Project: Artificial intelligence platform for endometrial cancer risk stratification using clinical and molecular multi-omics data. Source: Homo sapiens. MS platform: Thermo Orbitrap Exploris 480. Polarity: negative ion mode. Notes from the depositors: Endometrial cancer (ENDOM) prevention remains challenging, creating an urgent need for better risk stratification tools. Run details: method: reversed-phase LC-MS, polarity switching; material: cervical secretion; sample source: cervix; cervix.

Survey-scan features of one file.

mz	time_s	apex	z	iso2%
805.533	637	4.0e5	1	-
866.591	637	2.1e6	1	23
857.518	637	1.5e6	1	20
853.572	637	4.7e5	1	-
473.402	638	5.5e5	-	-
131.071	638	3.4e5	-	-
816.531	639	1.9e6	-	-
383.353	639	7.9e5	1	-
93.729	639	6.2e5	-	-
158.967	639	4.7e5	-	-
852.570	639	4.0e5	-	-
94.981	639	2.0e6	-	-
940.536	639	9.2e5	1	27
826.560	640	1.3e6	1	25
118.927	640	9.6e5	-	-
100.926	640	8.3e5	-	-
898.490	640	3.7e5	1	-
89.024	641	2.6e6	-	-
202.940	641	1.7e6	-	-
795.516	641	1.3e6	-	-
135.895	641	9.0e5	-	-
851.555	641	5.5e5	-	-
157.123	641	3.8e5	-	-
100.939	641	3.7e5	-	-
132.868	641	3.6e5	-	-
353.342	641	6.8e5	-	-
786.529	641	4.6e5	1	-
172.890	641	3.9e5	-	-
775.546	641	3.3e5	1	-
113.926	642	3.1e6	-	-
204.940	642	2.2e6	-	-
465.340	642	8.4e5	1	-
196.855	642	4.4e5	-	-
201.941	643	1.6e6	-	-
133.924	643	1.3e6	-	-
200.940	643	9.3e5	-	-
474.362	643	7.4e5	1	-
743.486	643	5.7e5	-	-
194.883	643	5.4e5	-	-
176.888	643	4.8e5	-	-
123.012	643	3.7e5	-	-
238.932	643	3.6e5	-	-
96.960	643	3.4e6	-	-
714.508	643	8.0e5	1	-
749.531	643	5.8e5	1	-
178.888	643	5.7e5	-	-
771.508	643	4.2e5	-	-
524.300	644	3.4e6	1	-
740.523	644	3.3e6	1	-
114.934	644	1.7e6	-	-
599.320	644	1.5e6	1	-
437.268	644	9.2e5	1	-
124.984	644	8.2e5	-	-
162.982	644	5.0e5	-	-
158.987	644	4.6e5	-	-
819.552	644	4.1e5	-	-
95.976	645	1.2e6	-	-
182.857	645	6.5e5	-	-
470.152	645	5.5e5	-	-
152.887	645	3.8e5	-	-
679.151	645	2.3e6	1	-
359.990	645	1.9e6	-	-
817.161	645	1.9e6	1	-
207.878	645	1.9e6	-	-
135.895	645	1.6e6	-	-
204.879	645	1.6e6	-	-
178.859	645	1.6e6	-	-
205.878	645	1.4e6	-	-
162.914	645	1.4e6	1	-
174.861	645	1.4e6	-	-
239.868	645	1.2e6	-	-
209.850	645	1.0e6	-	-
606.075	645	9.6e5	-	-
340.000	645	9.5e5	-	-
369.006	645	9.1e5	-	-
300.005	645	8.9e5	-	-
150.890	645	8.9e5	-	-
209.881	645	8.7e5	-	-
206.879	645	7.3e5	-	-
179.861	645	7.2e5	-	-
132.900	645	7.1e5	-	-
211.851	645	6.4e5	-	-
461.131	645	6.0e5	-	-
449.131	645	6.0e5	-	-
100.930	645	5.8e5	-	-
214.846	645	5.7e5	-	-
237.867	645	5.5e5	-	-
259.010	645	5.1e5	-	-
159.919	645	4.8e5	-	-
233.870	645	4.5e5	-	-
145.919	645	4.4e5	-	-
241.870	645	4.3e5	-	-
163.912	645	4.1e5	-	-
235.868	645	3.5e5	-	-
351.164	645	3.3e5	-	-
239.085	646	3.6e6	2	-
191.020	646	3.0e6	-	-
300.040	646	2.0e6	-	-
216.854	646	1.9e6	-	-
180.860	646	1.9e6	-	-
212.850	646	1.7e6	-	-
781.090	646	1.5e6	-	-
472.567	646	1.5e6	-	-
201.880	646	1.4e6	-	-
177.860	646	1.4e6	-	-
458.061	646	1.3e6	-	-
258.901	646	1.3e6	-	-
215.012	646	1.2e6	-	-
173.497	646	1.1e6	-	-
210.849	646	1.1e6	-	-
246.075	646	1.1e6	2	-
341.999	646	1.1e6	1	-
565.048	646	1.1e6	-	-
225.070	646	9.7e5	-	-
231.059	646	9.4e5	-	-
206.851	646	9.0e5	-	-
203.878	646	9.0e5	-	-
194.906	646	8.5e5	-	-
198.864	646	8.5e5	-	-
208.849	646	8.4e5	-	-
214.852	646	7.5e5	-	-
225.059	646	7.5e5	-	-
177.909	646	7.0e5	-	-
266.018	646	6.0e5	-	-
111.009	646	5.9e5	-	-
202.858	646	5.9e5	-	-
201.906	646	5.7e5	-	-
232.059	646	5.7e5	-	-
79.957	646	5.6e5	-	-
137.892	646	5.4e5	-	-
236.869	646	5.3e5	-	-
167.997	646	5.1e5	-	-
217.854	646	5.1e5	-	-
428.972	646	5.0e5	-	-
295.112	646	4.7e5	-	-
88.004	646	4.5e5	-	-
242.906	646	4.4e5	-	-
279.614	646	4.2e5	-	-
142.981	646	4.1e5	-	-
199.851	646	4.0e5	-	-
282.029	646	3.9e5	-	-
288.998	646	3.8e5	-	-
165.019	646	3.6e5	-	-
129.019	646	3.6e5	-	-
282.020	646	3.6e5	-	-
315.042	646	3.6e5	-	-
118.900	646	3.3e5	-	-
259.901	646	3.3e5	-	-
390.041	647	2.8e6	2	-
201.859	647	2.1e6	-	-
497.167	647	1.9e6	1	-
579.027	647	1.6e6	1	-
241.072	647	1.6e6	2	-
348.998	647	1.5e6	-	-
172.998	647	1.3e6	-	-
176.859	647	1.0e6	-	-
332.174	647	9.9e5	2	-
435.252	647	9.6e5	1	-
246.824	647	9.0e5	-	-
302.052	647	8.6e5	-	-
128.035	647	8.1e5	-	-
320.062	647	7.9e5	-	-
351.998	647	7.2e5	-	-
182.862	647	7.1e5	-	-
352.997	647	6.5e5	-	-
255.088	647	6.4e5	2	-
803.072	647	6.4e5	-	-
244.823	647	6.3e5	-	-
302.534	647	6.1e5	-	-
243.824	647	6.0e5	-	-
240.825	647	5.9e5	-	-
454.961	647	5.7e5	-	-
239.075	647	5.6e5	-	-
119.947	647	5.3e5	-	-
231.944	647	5.2e5	-	-
249.077	647	5.2e5	-	-
173.995	647	5.1e5	-	-
553.050	647	4.9e5	-	-
238.869	647	4.8e5	-	-
353.996	647	4.8e5	-	-
196.885	647	4.5e5	-	-
378.735	647	4.3e5	-	-
245.824	647	4.2e5	-	-
467.066	647	4.1e5	-	-
483.152	647	3.9e5	-	-
461.003	647	3.8e5	-	-
240.051	647	3.7e5	-	-
325.167	647	3.5e5	-	-
328.162	647	3.4e5	-	-
370.981	647	3.3e5	-	-
291.083	647	2.7e6	1	-
369.983	647	1.8e6	-	-
402.995	647	1.6e6	-	-
344.006	647	1.6e6	1	-
276.021	647	1.3e6	-	-
181.938	647	1.0e6	-	-
368.985	647	9.0e5	-	-
288.897	647	8.7e5	-	-
313.066	647	6.7e5	-	-
601.009	647	6.6e5	-	-
519.149	647	5.7e5	-	-
342.044	647	5.3e5	-	-
171.499	647	4.6e5	-	-
306.077	647	4.5e5	-	-
802.560	647	4.3e5	-	-
604.070	647	4.3e5	-	-
113.024	647	3.3e5	-	-
112.986	648	2.5e6	-	-
426.022	648	1.1e6	-	-
421.227	648	8.6e5	-	-
185.911	648	8.4e5	-	-
377.034	648	6.9e5	-	-
544.266	648	6.0e5	1	-
483.557	648	5.6e5	-	-
508.341	648	4.1e5	-	-
546.282	648	4.0e5	-	-
335.048	648	4.0e5	-	-
622.991	648	3.9e5	-	-
437.970	648	3.6e5	-	-
254.917	649	1.7e6	-	-
243.953	649	1.5e6	-	-
816.576	649	1.2e6	1	-
271.907	649	8.1e5	-	-
365.988	649	7.1e5	-	-
742.536	649	5.6e5	1	-
303.233	649	5.2e5	-	-
322.904	649	4.9e5	-	-
582.378	649	3.9e5	-	-
98.964	649	3.3e5	-	-
262.976	649	3.3e5	-	-
186.929	649	3.0e6	-	-
260.873	649	1.4e6	-	-
98.956	649	1.4e6	-	-
129.976	649	8.7e5	-	-
216.909	649	8.2e5	-	-
336.920	649	6.6e5	-	-
238.891	649	6.5e5	-	-
358.995	649	5.8e5	-	-
276.992	649	5.2e5	-	-
328.861	649	4.0e5	-	-
337.236	649	4.0e5	-	-
365.268	649	3.4e5	-	-
440.998	649	3.3e5	-	-
268.933	650	2.1e6	-	-
373.011	650	1.0e6	-	-
74.025	650	9.7e5	-	-
350.935	650	9.0e5	-	-
178.963	650	6.4e5	-	-
87.045	650	4.9e5	-	-
209.004	650	4.7e5	-	-
432.938	650	4.6e5	-	-
418.923	650	4.3e5	-	-
318.980	650	3.9e5	-	-
282.948	651	3.0e6	1	4
364.951	651	9.3e5	-	-
291.007	651	1.1e6	1	-
446.953	651	4.1e5	-	-
101.061	652	1.8e6	1	-
96.970	652	1.4e6	-	-
480.310	652	8.3e5	-	-
297.244	652	7.0e5	1	-
554.347	652	6.9e5	1	-
204.904	652	4.3e5	-	-
141.010	652	3.4e5	-	-
141.023	652	3.3e5	-	-
332.996	653	7.3e5	-	-
295.228	653	6.0e5	1	-
73.030	653	5.4e5	-	-
311.223	653	4.3e5	-	-
271.228	653	4.0e5	-	-
313.239	653	3.7e5	-	-
269.212	653	3.7e5	-	-
202.903	653	3.2e5	-	-
347.013	653	8.7e5	1	-
451.987	653	3.5e5	-	-
142.020	654	2.1e6	-	-
455.014	654	5.1e5	-	-
141.053	654	4.4e5	-	-
88.988	654	3.9e5	-	-
511.018	654	3.9e5	-	-
497.002	654	3.8e5	-	-
141.024	654	3.7e5	-	-
274.976	654	3.6e5	-	-
143.021	655	4.5e5	-	-
429.014	655	3.6e5	-	-
141.011	655	3.6e5	-	-
356.979	655	3.4e5	-	-
96.970	655	1.9e6	-	-
282.958	655	5.3e5	-	-
78.959	656	1.2e6	-	-
116.921	656	7.4e5	-	-
156.991	656	4.4e5	-	-
141.010	656	3.8e5	-	-
101.934	657	1.3e6	-	-
325.017	657	3.4e5	-	-
96.970	657	1.6e6	-	-
187.010	657	1.3e6	1	15
161.011	657	5.7e5	-	-
89.024	659	2.7e6	-	-
283.028	659	2.4e6	1	14
83.025	659	1.0e6	-	-
365.032	659	8.6e5	1	22
447.035	659	6.1e5	-	-
359.015	659	1.8e6	1	15
366.993	659	8.6e5	-	-
176.988	659	5.9e5	-	-
276.931	659	5.3e5	-	-
441.018	659	5.3e5	1	17
194.928	659	4.3e5	-	-
220.996	660	2.1e6	1	-
334.977	660	6.9e5	-	-
456.995	661	1.3e6	-	-
284.990	661	1.0e6	-	-
132.923	661	6.8e5	-	-
143.991	661	6.5e5	-	-
360.976	661	6.2e5	-	-
235.973	662	2.9e6	1	7
231.978	662	8.2e5	1	-
448.996	662	7.6e5	1	-
300.010	662	7.6e5	-	-
545.015	662	7.4e5	1	-
316.979	662	5.4e5	-	-
621.001	662	4.8e5	-	-
382.013	662	4.8e5	1	-
392.964	662	4.1e5	-	-
538.998	663	7.9e5	1	-
398.982	663	4.5e5	1	37
238.969	663	4.4e5	-	-
627.018	663	3.9e5	-	-
112.052	663	3.4e5	-	-
103.040	667	7.7e5	-	-
116.972	670	4.8e5	-	-
89.024	671	3.1e6	-	-
74.025	671	3.1e6	-	-
100.934	672	1.3e6	-	-
74.025	675	2.8e6	-	-
121.029	675	5.5e5	1	-
96.970	677	1.3e6	-	-
103.040	678	9.5e5	-	-
96.970	681	1.3e6	-	-
78.959	681	8.2e5	-	-
89.024	684	3.6e6	-	-
116.972	684	6.4e5	-	-
96.960	687	1.9e6	-	-
96.970	687	1.4e6	-	-
78.959	690	9.0e5	-	-
96.960	694	1.9e6	-	-
96.960	700	2.1e6	-	-
78.959	700	9.3e5	-	-
101.061	702	6.2e5	-	-
96.960	706	1.9e6	-	-
78.959	710	9.0e5	-	-
96.960	716	2.0e6	-	-
